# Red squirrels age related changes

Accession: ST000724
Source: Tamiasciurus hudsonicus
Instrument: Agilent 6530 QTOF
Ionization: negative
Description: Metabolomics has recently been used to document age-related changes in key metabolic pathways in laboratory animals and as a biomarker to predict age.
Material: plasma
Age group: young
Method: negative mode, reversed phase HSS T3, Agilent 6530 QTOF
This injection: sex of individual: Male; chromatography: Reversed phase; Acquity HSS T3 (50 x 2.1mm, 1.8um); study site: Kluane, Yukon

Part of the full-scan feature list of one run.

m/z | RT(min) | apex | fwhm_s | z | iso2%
464.183 | 22.89 | 1.5e3 | 9 | - | -
343.223 | 22.89 | 1.4e3 | 2 | - | -
406.173 | 22.89 | 1.4e3 | 4 | - | -
728.395 | 22.89 | 1.3e3 | 3 | 1 | -
891.622 | 22.89 | 1.3e3 | 3 | - | -
431.188 | 22.89 | 1.3e3 | 7 | - | -
731.402 | 22.89 | 1.2e3 | 4 | - | -
941.633 | 22.89 | 1.1e3 | 3 | - | -
724.424 | 22.89 | 1.1e3 | 4 | - | -
719.446 | 22.89 | 1.1e3 | 4 | - | -
660.403 | 22.89 | 1.1e3 | 3 | - | -
629.406 | 22.89 | 1.0e3 | 8 | - | -
423.148 | 22.89 | 1.0e3 | 2 | - | -
397.234 | 22.89 | 5.2e3 | 3 | 1 | -
385.184 | 22.89 | 5.0e3 | 4 | 1 | -
459.195 | 22.89 | 3.4e3 | 5 | - | -
610.390 | 22.89 | 2.8e3 | 4 | - | -
383.105 | 22.89 | 2.6e3 | 5 | - | -
353.179 | 22.89 | 1.9e3 | 3 | - | -
370.184 | 22.89 | 1.8e3 | 3 | - | -
737.419 | 22.89 | 1.6e3 | 4 | - | -
387.204 | 22.89 | 1.6e3 | 2 | - | -
448.154 | 22.89 | 1.2e3 | 2 | - | -
581.371 | 22.89 | 1.2e3 | 4 | - | -
483.303 | 22.89 | 1.1e3 | 4 | - | -
613.399 | 22.91 | 5.6e3 | 5 | 1 | -
384.161 | 22.91 | 5.5e3 | 5 | - | -
597.365 | 22.91 | 4.2e3 | 5 | 1 | 44
603.367 | 22.91 | 3.2e3 | 4 | 1 | 62
443.164 | 22.91 | 2.1e3 | 6 | - | -
385.102 | 22.91 | 2.0e3 | 4 | - | -
527.180 | 22.91 | 1.3e3 | 4 | - | -
521.167 | 22.91 | 1.2e3 | 5 | - | -
437.327 | 22.91 | 1.0e3 | 2 | - | -
393.135 | 22.92 | 5.9e3 | 3 | 1 | 76
453.178 | 22.92 | 2.4e3 | 5 | - | -
651.531 | 22.92 | 1.7e3 | 3 | - | -
559.170 | 22.92 | 1.2e3 | 6 | - | -
471.153 | 22.93 | 2.0e3 | 5 | 1 | -
478.198 | 22.93 | 1.6e3 | 5 | - | -
138.893 | 22.93 | 1.1e3 | 2 | - | -
579.349 | 22.94 | 1.4e3 | 3 | - | -
664.434 | 22.95 | 3.5e3 | 2 | - | -
410.177 | 22.95 | 6.0e3 | 5 | - | -
688.455 | 22.95 | 1.2e3 | 4 | - | -
783.430 | 22.95 | 1.2e3 | 8 | - | -
477.179 | 22.95 | 1.0e3 | 7 | - | -
407.193 | 22.96 | 4.9e3 | 3 | - | -
889.724 | 22.96 | 4.6e3 | 2 | 1 | -
563.504 | 22.96 | 4.4e3 | 3 | 1 | -
710.460 | 22.96 | 4.4e3 | 3 | - | -
444.175 | 22.96 | 4.4e3 | 5 | - | -
721.460 | 22.96 | 4.3e3 | 3 | 1 | -
926.702 | 22.96 | 4.1e3 | 3 | 1 | 30
485.211 | 22.96 | 3.5e3 | 5 | - | -
711.452 | 22.96 | 3.4e3 | 4 | 1 | -
595.343 | 22.96 | 3.4e3 | 5 | - | -
662.424 | 22.96 | 3.4e3 | 3 | - | -
643.445 | 22.96 | 3.3e3 | 2 | - | -
426.174 | 22.96 | 2.8e3 | 3 | - | -
663.427 | 22.96 | 2.8e3 | 3 | - | -
715.443 | 22.96 | 2.6e3 | 4 | 1 | 24
951.691 | 22.96 | 2.5e3 | 3 | 1 | -
958.712 | 22.96 | 2.3e3 | 2 | - | -
435.183 | 22.96 | 2.3e3 | 4 | 1 | -
883.704 | 22.96 | 2.2e3 | 3 | - | -
644.439 | 22.96 | 2.2e3 | 3 | - | -
132.942 | 22.96 | 1.9e3 | 18 | - | -
379.178 | 22.96 | 1.9e3 | 3 | - | -
645.441 | 22.96 | 1.7e3 | 2 | - | -
994.710 | 22.96 | 1.6e3 | 2 | - | -
118.925 | 22.96 | 1.6e3 | 66 | - | -
438.141 | 22.96 | 1.6e3 | 3 | - | -
613.521 | 22.96 | 1.5e3 | 3 | - | -
969.667 | 22.96 | 1.5e3 | 2 | - | -
789.447 | 22.96 | 1.5e3 | 4 | - | -
461.315 | 22.96 | 1.4e3 | 4 | - | -
752.407 | 22.96 | 1.4e3 | 3 | - | -
733.415 | 22.96 | 1.4e3 | 3 | - | -
408.189 | 22.96 | 1.4e3 | 3 | - | -
713.439 | 22.96 | 1.3e3 | 3 | - | -
676.466 | 22.96 | 1.2e3 | 5 | - | -
503.173 | 22.96 | 1.2e3 | 3 | - | -
681.432 | 22.96 | 1.2e3 | 3 | - | -
941.679 | 22.96 | 1.2e3 | 2 | - | -
947.681 | 22.96 | 1.1e3 | 2 | - | -
615.517 | 22.96 | 1.0e3 | 3 | - | -
684.423 | 22.96 | 1.0e3 | 3 | - | -
901.679 | 22.97 | 5.6e3 | 3 | 1 | 62
905.829 | 22.97 | 3.5e3 | 3 | 1 | -
321.219 | 22.97 | 3.4e3 | 17 | 1 | -
458.158 | 22.97 | 2.9e3 | 5 | - | -
705.428 | 22.97 | 2.7e3 | 4 | - | -
409.183 | 22.97 | 2.3e3 | 3 | - | -
407.124 | 22.97 | 2.3e3 | 3 | - | -
475.185 | 22.97 | 2.1e3 | 5 | - | -
748.450 | 22.97 | 2.1e3 | 4 | 1 | 58
396.199 | 22.97 | 1.8e3 | 5 | - | -
416.144 | 22.97 | 1.7e3 | 2 | - | -
427.176 | 22.97 | 1.4e3 | 4 | - | -
